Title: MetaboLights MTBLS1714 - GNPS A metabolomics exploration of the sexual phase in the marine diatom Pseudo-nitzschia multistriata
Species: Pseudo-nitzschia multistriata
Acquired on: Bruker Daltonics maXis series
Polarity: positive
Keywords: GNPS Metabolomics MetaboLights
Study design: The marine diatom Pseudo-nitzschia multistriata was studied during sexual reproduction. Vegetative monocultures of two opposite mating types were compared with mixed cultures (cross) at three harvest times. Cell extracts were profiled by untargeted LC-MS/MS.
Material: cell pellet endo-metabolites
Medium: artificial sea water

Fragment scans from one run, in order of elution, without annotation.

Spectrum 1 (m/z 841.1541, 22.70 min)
226.9521 14
841.1544 999

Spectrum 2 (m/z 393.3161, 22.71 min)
323.2379 42
324.2460 999
325.2494 300
326.2484 48
393.3162 717

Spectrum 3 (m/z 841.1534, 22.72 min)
90.9766 10
226.9518 8
841.1537 999

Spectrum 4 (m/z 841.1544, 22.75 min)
90.9766 27
226.9516 26
841.1535 999

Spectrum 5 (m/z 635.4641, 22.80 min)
226.9513 154
357.2383 63
633.4536 61
633.5421 55
635.4632 999

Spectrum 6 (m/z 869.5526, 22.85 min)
429.2066 59
430.2130 44
431.2213 36
444.2298 119
445.2368 128
446.2426 50
458.2454 49
459.2170 130
459.2534 123
460.2222 73
460.2586 43
461.2309 42
472.2246 69
473.2322 183
474.2387 122
475.2448 48
485.2328 34
487.2484 577
488.2516 210
489.2274 59
489.2553 36
503.2433 48
531.2386 129
532.2429 84
591.2589 187
592.2618 76
593.2727 52
869.5554 999

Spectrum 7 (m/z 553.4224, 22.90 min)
81.0702 48
123.1169 81
138.1276 33
553.4225 999

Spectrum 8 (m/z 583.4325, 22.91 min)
583.4324 999
583.4735 44

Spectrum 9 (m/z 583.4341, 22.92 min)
95.0854 55
105.0696 65
119.0852 63
205.1585 61
583.4327 999

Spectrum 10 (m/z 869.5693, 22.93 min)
429.2076 45
430.2130 44
444.2302 95
445.2374 102
446.2420 45
458.2437 38
459.2171 97
459.2533 106
460.2227 49
460.2576 37
461.2316 27
472.2253 68
473.2326 163
474.2393 114
475.2454 38
485.2334 36
487.2488 485
488.2522 165
489.2271 51
489.2557 29
490.2324 27
503.2429 46
517.2225 28
531.2384 117
532.2437 78
591.2603 190
592.2633 70
869.5572 999

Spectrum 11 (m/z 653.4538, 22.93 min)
90.9765 41
541.3284 82
583.4318 280
584.4348 133
585.4402 53
596.3826 999
597.3860 331
598.3890 78
653.4528 388

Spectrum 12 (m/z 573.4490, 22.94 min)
389.2093 57
515.4802 54
571.4326 48
571.4672 80
571.5062 50
573.4489 999

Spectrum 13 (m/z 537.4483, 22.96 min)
281.2087 999
282.2130 111
537.4491 620

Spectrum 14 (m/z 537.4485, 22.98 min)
281.2085 999
282.2112 159
537.4481 709

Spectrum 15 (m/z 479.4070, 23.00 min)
195.1357 999
196.1393 147
479.4066 899

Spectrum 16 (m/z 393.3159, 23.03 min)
124.1125 142
136.0523 72
323.2370 49
324.2457 999
325.2503 274
326.2495 59
368.3524 114
393.3159 620

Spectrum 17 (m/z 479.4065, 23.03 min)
195.1357 999
196.1388 94
479.4066 779

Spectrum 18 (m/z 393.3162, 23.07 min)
123.1168 43
124.1123 121
136.0522 98
323.2375 48
324.2458 999
325.2507 275
368.3522 64
393.3159 657

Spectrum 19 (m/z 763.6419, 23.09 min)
324.2457 178
325.2507 44
393.3160 999
394.3195 215
395.3149 46

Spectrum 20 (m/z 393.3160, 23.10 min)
123.1170 43
124.1123 139
136.0522 81
323.2378 41
324.2459 999
325.2509 287
326.2516 44
368.3521 80
393.3160 716

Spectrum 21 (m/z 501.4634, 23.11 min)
130.1590 19
499.4485 158
501.4639 999

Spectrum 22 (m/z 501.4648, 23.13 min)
499.4480 135
501.4638 999

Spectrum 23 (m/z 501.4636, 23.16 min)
499.4481 161
501.4634 999

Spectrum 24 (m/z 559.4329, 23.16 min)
124.0872 78
293.1259 236
294.1291 52
557.4896 978
559.4332 999

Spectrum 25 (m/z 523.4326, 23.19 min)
267.1932 999
268.1966 157
523.4327 360

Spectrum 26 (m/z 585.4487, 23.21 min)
585.4474 999
585.4827 89

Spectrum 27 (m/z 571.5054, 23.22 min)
389.2089 90
390.2116 35
569.4888 160
571.5052 999

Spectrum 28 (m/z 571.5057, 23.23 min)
119.0854 17
124.0875 17
389.2086 34
569.4888 102
571.5054 999

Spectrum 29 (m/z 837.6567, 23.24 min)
317.2085 33
835.6403 55
837.6559 999

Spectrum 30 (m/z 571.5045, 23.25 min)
389.2078 19
569.4872 73
571.5047 999

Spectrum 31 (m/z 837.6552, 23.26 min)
317.2085 57
609.4462 26
835.6410 43
837.6566 999

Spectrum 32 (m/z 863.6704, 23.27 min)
317.2067 40
609.4481 40
861.6558 79
863.6721 999

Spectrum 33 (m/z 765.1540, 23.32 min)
765.1541 999

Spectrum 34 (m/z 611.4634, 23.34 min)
385.3082 44
611.4643 999

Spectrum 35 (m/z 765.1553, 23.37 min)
765.1548 999
765.4982 47

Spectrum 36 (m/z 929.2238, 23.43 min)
226.9527 15
929.2245 999

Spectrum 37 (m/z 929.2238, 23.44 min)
929.2231 999

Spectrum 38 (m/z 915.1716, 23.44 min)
635.2819 19
776.5316 20
915.1718 999

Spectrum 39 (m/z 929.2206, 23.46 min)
929.2237 999

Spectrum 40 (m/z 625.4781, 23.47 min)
345.0986 138
347.0966 72
625.4797 999

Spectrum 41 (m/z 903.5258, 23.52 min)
431.1863 120
432.1907 55
432.2287 38
433.2381 100
434.2423 80
445.2012 144
445.2385 42
446.2070 102
447.2167 128
459.2169 116
460.2248 267
461.2307 207
462.2338 54
473.2334 87
474.2385 48
505.2224 68
533.2524 122
534.2597 53
593.2734 40
903.5253 999

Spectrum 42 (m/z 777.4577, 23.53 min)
403.1914 41
417.2071 53
431.1851 105
431.2237 40
432.1902 49
433.2364 111
434.2439 58
445.2014 140
446.2079 104
447.2163 134
459.2180 87
460.2243 83
461.2317 140
462.2361 42
474.2378 46
505.2227 50
717.4373 43
775.5341 113
777.4572 999

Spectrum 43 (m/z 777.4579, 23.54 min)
417.2064 46
419.2224 56
431.1854 97
432.1937 48
433.2368 126
434.2436 61
445.2025 150
445.2394 46
446.2097 99
447.2179 145
448.2212 66
459.2166 85
460.2238 148
461.2326 129
462.2347 38
473.2321 43
717.4402 39
775.5336 87
777.4576 999

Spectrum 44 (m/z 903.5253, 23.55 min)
226.9523 72
417.2063 48
431.1873 98
431.2209 45
432.1885 70
433.2377 113
434.2439 40
445.2029 115
445.2389 40
446.2078 86
447.2170 121
459.2176 106
460.2245 229
461.2309 182
462.2370 66
473.2318 43
505.2235 90
533.2545 109
625.2629 46
903.5264 999

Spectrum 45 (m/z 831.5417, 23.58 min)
90.9768 125
226.9516 323
431.1866 105
432.1908 78
432.2304 51
433.2374 180
434.2392 53
445.2006 152
446.2062 110
447.2159 79
459.2168 102
460.2244 129
461.2319 148
462.2377 58
473.2326 57
505.2203 50
533.2551 52
831.5413 999

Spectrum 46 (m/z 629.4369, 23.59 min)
90.9766 218
561.4481 999
562.4525 398
563.4556 85
627.5306 101
627.6037 106

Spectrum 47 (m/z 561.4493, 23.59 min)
559.4666 42
559.5051 110
561.4484 999

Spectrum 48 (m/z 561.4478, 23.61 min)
559.4677 58
559.5051 115
561.4473 999

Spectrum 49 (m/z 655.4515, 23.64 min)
90.9763 90
587.4633 999
588.4658 409
589.4690 70
653.5443 68

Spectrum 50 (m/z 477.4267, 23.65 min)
475.4099 34
477.4274 999

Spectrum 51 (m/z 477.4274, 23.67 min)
477.4275 999
